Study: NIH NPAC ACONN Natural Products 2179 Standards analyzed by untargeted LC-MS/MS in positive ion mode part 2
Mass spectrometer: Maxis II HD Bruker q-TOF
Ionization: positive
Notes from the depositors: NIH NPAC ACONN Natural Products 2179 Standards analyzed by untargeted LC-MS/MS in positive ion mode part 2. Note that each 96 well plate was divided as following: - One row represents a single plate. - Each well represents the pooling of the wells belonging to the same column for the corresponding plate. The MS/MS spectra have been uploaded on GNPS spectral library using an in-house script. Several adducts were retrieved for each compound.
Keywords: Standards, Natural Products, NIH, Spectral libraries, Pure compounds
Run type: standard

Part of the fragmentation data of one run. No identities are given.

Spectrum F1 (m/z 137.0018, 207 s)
95.009=100 86.992=90 95.998=81 104.015=63 86.003=23 77.987=20 125.010=13 99.003=12 97.002=11 76.998=10 87.930=9 116.006=7 117.000=6 78.993=6 105.013=6 108.013=4 91.940=4 107.000=4 95.052=4 94.986=3 108.995=3 118.949=2 99.961=2 94.127=2 89.014=2

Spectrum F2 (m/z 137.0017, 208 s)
86.992=100 95.009=75 95.999=61 104.015=35 86.001=31 77.989=27 116.006=25 76.997=16 97.003=12 125.012=10 105.013=10 100.000=5 78.982=5 108.015=4 103.992=4 88.007=4 77.016=4 113.020=3 116.070=2 109.989=2 81.106=2 88.995=2 87.113=2

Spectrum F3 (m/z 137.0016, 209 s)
95.009=100 95.998=82 86.993=73 104.014=33 86.005=25 77.987=21 116.006=8 76.997=5 97.005=5 125.004=4 87.928=4 78.991=4 102.968=3 102.952=3 105.009=3 118.939=3 116.997=3 102.001=3 113.015=2 121.943=2 107.004=2 74.012=2 96.046=2

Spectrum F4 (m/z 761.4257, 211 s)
285.185=100 351.215=97 297.185=85 315.196=72 303.198=50 333.208=44 119.084=43 257.154=37 95.085=34 205.157=31 145.101=27 125.058=25 241.125=24 159.116=24 352.214=22 203.107=22 201.091=21 437.196=20 111.043=20 189.161=19 191.113=18 157.100=17 287.206=17 215.111=17 147.114=16 187.148=16 334.210=16 153.093=15

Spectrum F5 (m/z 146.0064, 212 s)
86.989=100 95.010=78 70.959=64 77.986=46 86.004=44 116.906=43 116.005=42 95.997=32 97.001=30 90.945=30 134.917=27 124.941=27 104.009=25 97.991=23 135.917=22 123.910=22 88.966=21 71.930=17 88.903=17 126.967=16 118.915=15 137.927=14 90.911=14 73.930=11 136.916=11 125.009=9

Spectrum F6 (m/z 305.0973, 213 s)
119.085=100 146.998=57 98.974=34 152.990=31 107.083=25 194.999=25 141.023=22 114.038=21 144.977=21 222.994=20 91.055=19 155.005=19 104.062=19 150.027=18 245.065=18 134.976=17 140.997=16 132.040=15 135.081=15 122.986=14 116.987=14 121.023=13 288.080=13 141.936=13 177.006=13 110.975=13 219.006=13 281.078=13

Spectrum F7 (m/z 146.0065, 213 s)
95.009=100 104.013=80 86.992=46 86.002=42 95.998=37 77.988=31 116.004=20 134.918=17 90.949=16 97.000=16 70.958=14 125.008=11 99.965=11 122.944=11 95.982=10 88.970=10 108.978=10 136.948=10 118.877=9 100.945=9 117.911=9 96.117=9 89.967=9 76.998=8 120.959=8 91.947=8 118.906=8 108.956=6

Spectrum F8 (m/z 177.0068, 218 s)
95.009=100 104.014=55 86.003=37 96.006=27 86.994=22 105.012=22 125.012=15 117.004=14 97.004=13 91.055=12 116.006=11 126.006=9 87.999=8 78.988=6 77.986=6 72.990=5 118.001=5 147.006=4 97.995=4 146.005=4 76.996=4 107.001=3 108.999=3 79.022=3 106.011=2 138.999=2 99.009=2 86.065=2

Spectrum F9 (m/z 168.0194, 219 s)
108.016=100 101.998=85 100.001=70 109.006=38 111.003=31 101.004=30 138.018=26 110.006=25 120.979=20 91.984=15 138.990=12 95.008=12 99.013=11 88.011=11 105.046=10 131.008=10 90.001=9 122.977=9 92.998=8 120.009=8 100.980=7 137.014=7 117.022=7 155.020=7 98.007=7 103.002=6 129.015=5 89.008=5

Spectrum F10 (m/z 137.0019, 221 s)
95.008=100 86.993=80 95.999=71 104.015=55 116.006=34 86.000=29 77.987=25 87.998=21 78.991=12 105.010=12 99.004=10 118.001=8 97.004=7 102.953=5 74.974=5 108.013=5 87.930=4 73.979=4 92.988=3

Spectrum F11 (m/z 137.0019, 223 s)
95.009=100 104.015=88 86.991=86 86.005=39 77.987=37 95.998=31 116.007=15 125.011=15 97.000=13 85.978=9 87.991=8 120.964=8 79.994=7 102.952=7 105.012=6 95.097=5 101.991=5 102.913=5 87.928=4 134.976=4 79.023=4 79.085=3 103.929=3 86.908=2

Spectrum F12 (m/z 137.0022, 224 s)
95.009=100 95.999=55 86.992=44 77.987=29 86.003=21 104.014=17 99.007=12 76.996=12 116.005=7 109.987=6 87.996=4 95.977=4 118.952=4 74.976=3 94.963=3 113.017=3 78.015=3 97.006=3 109.007=3 90.948=3 91.058=3 86.878=3 100.936=3 85.952=2 69.981=2 125.011=2 78.989=2 102.951=2

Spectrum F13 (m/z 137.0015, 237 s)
86.993=100 104.013=71 95.009=63 95.998=61 77.987=54 116.005=39 125.011=38 86.003=17 91.987=11 74.011=11 81.008=10 87.972=10 96.999=9 103.925=9 87.928=9 87.992=8 90.947=8 105.077=8 94.989=7 94.858=6 100.943=4

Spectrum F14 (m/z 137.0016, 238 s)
95.009=100 86.993=84 95.999=55 104.013=26 86.004=13 116.005=13 99.009=13 77.987=12 95.978=9 99.988=7 76.987=6 81.995=5 85.972=5 100.993=5 87.999=4 116.997=4 120.958=4 79.015=4 88.937=4 80.995=3 95.063=3 91.987=3 134.980=3

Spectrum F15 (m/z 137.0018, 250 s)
95.998=100 95.009=66 86.001=61 104.012=40 86.993=39 77.987=16 81.948=13 97.001=12 86.066=10 87.985=9 116.006=9 86.965=8 105.002=8 96.131=8 108.013=7 116.993=7

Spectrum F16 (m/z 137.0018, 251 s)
96.000=100 95.009=85 104.014=65 77.986=52 86.992=38 96.037=18 116.998=18 79.009=15 86.002=15 104.992=12 108.009=12 96.072=11 87.928=9 116.004=9 103.921=6

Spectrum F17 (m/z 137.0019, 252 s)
86.992=100 95.998=90 104.013=80 95.010=58 77.986=31 86.004=30 79.017=19 97.001=17 76.951=12 116.006=12 107.001=11 99.006=10 108.008=10 95.110=10 125.008=9 78.014=8 87.922=7 118.948=6

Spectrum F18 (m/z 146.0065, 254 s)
96.010=100 104.009=68 76.980=57 86.995=52 95.009=49 116.007=47 85.999=44 108.010=44 96.992=43 90.976=42 99.933=42 77.974=39 128.968=35 101.902=34 134.921=33 72.928=31 95.951=24 78.010=24 89.946=23

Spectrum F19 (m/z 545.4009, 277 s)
545.404=100 116.988=1 95.086=1 312.269=1 137.133=1 528.482=1 510.470=1 159.124=1 400.748=1 149.128=1 431.135=1 109.100=1 121.095=1 304.260=1 246.986=1 141.113=1 205.193=1 155.020=1 260.940=1 132.980=1 383.209=1 510.327=1 133.106=1 107.083=1 312.194=1 528.418=1 271.973=1 517.352=1

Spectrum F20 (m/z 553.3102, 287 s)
251.048=100 363.173=79 419.237=52 307.111=50 475.298=28 225.045=24 355.071=15 308.115=12 285.010=12 364.181=11 252.052=9 223.061=9 420.239=9 299.062=8 79.022=6 307.079=6 371.101=5 476.302=5 147.116=5 91.057=4 226.042=4 268.975=3 281.047=3 300.065=2 250.997=2 303.015=2 149.043=2

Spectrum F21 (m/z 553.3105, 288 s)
251.048=100 363.173=85 307.110=52 419.238=46 475.299=27 364.177=17 252.054=13 308.114=8 420.240=7 175.015=6 225.045=5 476.304=5 299.067=5 223.064=5 147.120=4 371.111=4 355.066=3 79.020=3 384.205=3 250.980=3 299.041=2 269.056=2

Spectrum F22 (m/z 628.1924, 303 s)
355.071=100 225.044=90 299.062=86 223.064=65 371.102=65 285.010=60 356.073=29 73.046=28 91.057=27 359.030=26 167.055=24 300.062=23 429.090=22 226.045=17 283.033=17 372.102=15 297.083=13 357.070=13 301.058=12 281.052=11 303.019=11 445.120=11 286.012=10 266.999=9 373.083=9 149.045=9 224.065=7 360.033=6

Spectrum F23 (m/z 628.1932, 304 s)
225.044=100 355.071=88 299.064=77 285.011=69 371.103=45 223.066=43 356.073=31 73.046=27 300.063=22 167.054=21 91.056=21 226.043=20 359.028=18 429.086=14 283.031=14 372.103=13 286.010=12 281.053=11 267.000=11 297.083=11 445.127=10 303.020=7 149.046=6 224.065=6 373.074=6 301.066=6 268.983=6 360.022=5

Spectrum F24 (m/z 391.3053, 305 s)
391.308=100 79.020=13 95.016=2 268.195=2 149.025=2 113.020=1 129.074=1 96.997=1 115.053=1 147.083=1 109.068=1 103.053=1 313.994=1 77.038=1 197.169=1 373.306=1 76.019=1 268.256=1 99.063=1 104.054=1 291.728=1 173.137=1 276.891=1 215.180=1 335.378=1 389.258=1 233.758=1 131.049=1

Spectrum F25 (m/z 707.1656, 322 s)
707.172=100 301.060=2 227.048=2 225.061=1 169.051=1 299.062=1 355.074=1 357.068=1 373.102=1 93.054=1 288.006=1 286.002=1 170.039=1 360.036=1 287.011=1 302.058=1 433.085=1 255.173=1 150.076=1 488.744=1 673.849=1 226.043=1 371.165=1 694.748=1 506.071=1 192.136=1 363.856=1 91.056=1

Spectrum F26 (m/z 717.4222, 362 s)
497.283=100 717.428=56 498.284=22 441.222=18 151.113=11 193.157=9 381.300=4 499.270=2 137.090=2 369.244=2

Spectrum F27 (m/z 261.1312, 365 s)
261.133=100 170.996=17 228.894=7 220.872=7 152.998=6 119.086=6 149.061=6 172.954=6 119.919=5 210.882=5 194.014=5 148.085=5 192.874=5 77.039=5 174.972=5 233.000=5 190.011=4 216.058=4 206.118=4 204.098=4 117.075=4 170.965=4 152.951=3 131.045=3 124.934=3 188.114=3 230.867=3 147.077=3

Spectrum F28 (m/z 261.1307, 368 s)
261.130=100 170.996=29 105.069=20 172.956=15 92.949=14 176.000=13 156.964=12 131.052=10 210.881=9 203.027=9 204.006=8 184.112=7 221.895=7 84.020=7 148.022=7 210.972=6 215.886=6 118.964=6 128.974=6 152.986=5 192.881=5 103.057=5 121.065=5 155.952=5 150.978=5 256.891=5 190.989=5 245.147=5

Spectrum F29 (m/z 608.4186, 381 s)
608.422=100 264.935=3 440.939=2 158.965=2 563.555=2 130.061=2 226.953=2 155.066=2 226.896=2 345.207=2 283.267=2 568.976=2 234.014=2 310.002=1 162.993=1 238.136=1 404.976=1 345.147=1 381.305=1 424.853=1 234.931=1 270.866=1 127.042=1 227.124=1 327.331=1 200.172=1 198.991=1 404.205=1

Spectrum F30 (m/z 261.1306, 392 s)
261.130=100 170.994=21 154.949=8 90.962=6 172.958=5 195.005=5 228.897=5 153.994=5 192.868=4 202.035=4 133.973=4 159.078=4 147.075=4 74.937=4 133.100=4 156.957=3 131.048=3 182.946=3 116.968=3 164.942=3 109.100=3 121.065=3 196.912=3 123.046=3 139.074=3 179.045=3 237.999=3 246.903=3

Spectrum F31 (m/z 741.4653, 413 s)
663.457=100 495.267=85 607.393=65 439.206=57 551.331=55 383.142=38 496.269=28 664.461=27 608.397=22 552.335=15 327.082=15 440.208=10 685.445=9 665.460=9 251.044=7 384.149=7 147.118=7 607.333=5 307.112=4 609.398=3 439.153=2 328.082=2 663.298=2

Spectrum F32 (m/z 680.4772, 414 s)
663.459=100 495.268=89 607.396=66 551.332=53 439.209=53 383.141=45 664.466=33 608.402=28 496.273=22 327.077=19 552.333=16 440.207=14 251.048=10 307.111=8 384.146=6 665.463=6 147.115=4 158.963=3 363.175=3 609.384=2 495.183=2

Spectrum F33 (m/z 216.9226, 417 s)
148.981=100 80.946=82 137.150=80 135.926=56

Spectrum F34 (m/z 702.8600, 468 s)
226.952=100 158.965=49 90.977=41 362.928=38 430.915=28 294.940=11 498.907=4

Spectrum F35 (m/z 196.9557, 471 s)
134.958=100 150.945=28 72.937=24 101.952=18 152.969=17 140.923=16 101.921=15 134.919=15 155.950=13 90.950=12 154.931=12 141.922=11 92.949=9 103.948=9 173.848=9 79.020=9 145.985=9 118.924=8 153.939=8 122.971=8 141.949=7 168.962=7 120.940=7 169.911=7 70.938=6 93.941=6 137.938=6 132.958=5

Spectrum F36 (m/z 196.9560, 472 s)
134.956=100 101.953=29 152.966=19 86.945=18 69.934=16 138.948=15 127.971=14 151.922=13 81.015=13 96.940=12 180.945=12 85.945=11 137.940=11 104.014=11 168.983=11 172.954=11 141.929=11 73.945=10 132.941=10 96.896=10 72.935=9 116.975=9 168.961=9 149.968=9 121.915=9 107.950=9 135.950=9 97.002=8

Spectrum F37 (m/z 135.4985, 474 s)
90.948=100 95.999=86 72.937=57 108.961=47 95.007=42 86.993=34 77.986=31 116.909=29 104.014=27 100.942=21 125.012=21 87.904=15 106.925=14 70.976=13 89.954=12 86.002=10 70.958=10 92.985=9 130.939=9 79.023=9 113.962=8 126.974=7 130.986=6 69.949=6 87.924=5 120.940=5

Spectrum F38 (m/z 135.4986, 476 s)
95.998=100 95.009=96 104.012=58 86.003=45 108.957=42 90.948=41 86.993=40 100.939=23 87.931=20 107.069=19 116.910=17 112.955=14 72.933=13 95.981=13 109.987=12 71.932=12 97.005=12 74.951=12 116.006=11 99.004=11 110.991=10 108.991=10 76.998=10 87.995=9 88.913=9 114.982=8 105.919=8 115.991=8

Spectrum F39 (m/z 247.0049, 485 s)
159.006=100 187.002=54 186.929=47 171.905=41 143.011=39 143.984=33 153.895=27 168.990=24 168.918=20 125.000=19 140.996=18 90.903=13 189.917=12 125.974=11 108.914=7 127.986=5 99.003=4 204.938=3 141.987=2 154.897=2 97.008=2 90.884=2

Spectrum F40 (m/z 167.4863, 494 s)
134.956=100 152.966=54 100.001=45 101.998=44 134.920=33 90.948=25 108.015=24 116.909=22 150.951=22 101.004=20 123.991=20 111.002=20 109.009=19 70.954=17 138.993=16 72.936=16 152.930=15 79.020=14 155.955=12 108.960=11 79.002=11 104.013=11 88.968=10 138.951=10 92.995=10 100.943=9 115.977=9 144.990=8

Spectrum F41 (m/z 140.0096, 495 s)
99.004=100 97.008=87 78.994=47 110.008=39 124.966=26 80.993=25 125.000=16 88.987=11 111.007=10 121.994=10 92.989=9 125.962=8 95.963=7 109.933=7 123.992=7 79.021=6 120.986=6 111.956=6 112.071=6 90.987=6 81.014=5 123.969=4 117.000=4

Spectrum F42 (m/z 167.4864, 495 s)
134.956=100 100.000=61 152.968=58 134.918=40 101.999=39 109.005=32 123.993=29 108.017=28 150.949=22 152.930=18 110.005=17 111.003=13 79.019=13 115.978=13 72.935=12 90.948=11 100.991=11 138.950=10 138.991=10 135.930=9 92.994=9 153.969=9 108.959=8 91.985=7 120.981=7 95.005=7 136.942=7 88.001=6

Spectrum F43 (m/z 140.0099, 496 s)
97.007=100 99.003=84 78.994=30 79.022=30 88.994=27 125.000=25 80.995=23 124.968=21 131.994=16 108.999=12 125.972=11 111.990=10 125.954=9 126.981=9 134.981=9 106.965=8 108.967=8 119.009=8 124.023=8 115.020=7 122.969=7 90.989=7 89.995=6 95.996=6 130.958=6 98.958=6 127.981=5 118.994=5

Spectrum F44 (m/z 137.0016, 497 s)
95.009=100 95.999=60 116.006=44 104.013=44 86.994=43 86.002=25 96.998=18 77.986=18 76.996=12 117.995=11 125.008=8 108.012=6 95.056=6 87.901=5 99.005=5 118.996=5 108.949=4 134.978=4 88.066=3 118.948=3 94.978=2

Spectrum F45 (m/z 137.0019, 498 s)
95.998=100 86.991=98 104.014=85 95.008=65 86.003=26 77.982=10 116.004=10 97.002=9 117.000=8 76.988=7 102.953=7 100.943=6 99.003=5 74.015=5 120.965=5 78.994=5 132.982=4 125.012=4 98.000=4 108.011=3 94.899=3 92.112=3 87.995=3 97.088=2

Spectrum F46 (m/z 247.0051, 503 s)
159.007=100 187.002=74 143.011=53 186.927=47 125.001=38 171.905=31 168.992=23 143.984=23 153.895=18 140.996=18 168.919=17 189.915=9 125.973=8 109.977=8 153.974=4 79.022=4 90.903=4 185.004=4 155.892=4 106.048=4 99.876=3 166.991=3 169.920=3 118.997=3 126.926=3 185.973=3 99.001=3 108.914=3

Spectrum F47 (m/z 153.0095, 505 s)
97.008=100 140.980=42 141.015=41 101.014=35 123.008=30 104.994=30 110.018=28 78.996=26 90.947=20 88.991=18 79.016=15 72.935=15 104.955=12 108.958=11 87.905=11 108.988=10 109.010=10 118.016=8 139.001=7 120.964=7 150.951=7 127.002=6 106.975=6 100.996=5 74.936=5 114.004=5 140.004=4 122.971=4

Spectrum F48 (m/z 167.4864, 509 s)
100.001=100 101.997=87 134.957=83 109.007=62 152.964=34 90.995=32 78.012=30 108.017=28 138.020=28 91.986=27 99.014=25 134.920=23 92.993=21 101.006=21 87.906=20 116.909=20 90.954=20 111.003=19 138.995=18 102.993=18 88.991=17 100.992=16 97.009=15 160.945=14 86.003=14 135.926=13 152.001=13 150.955=13
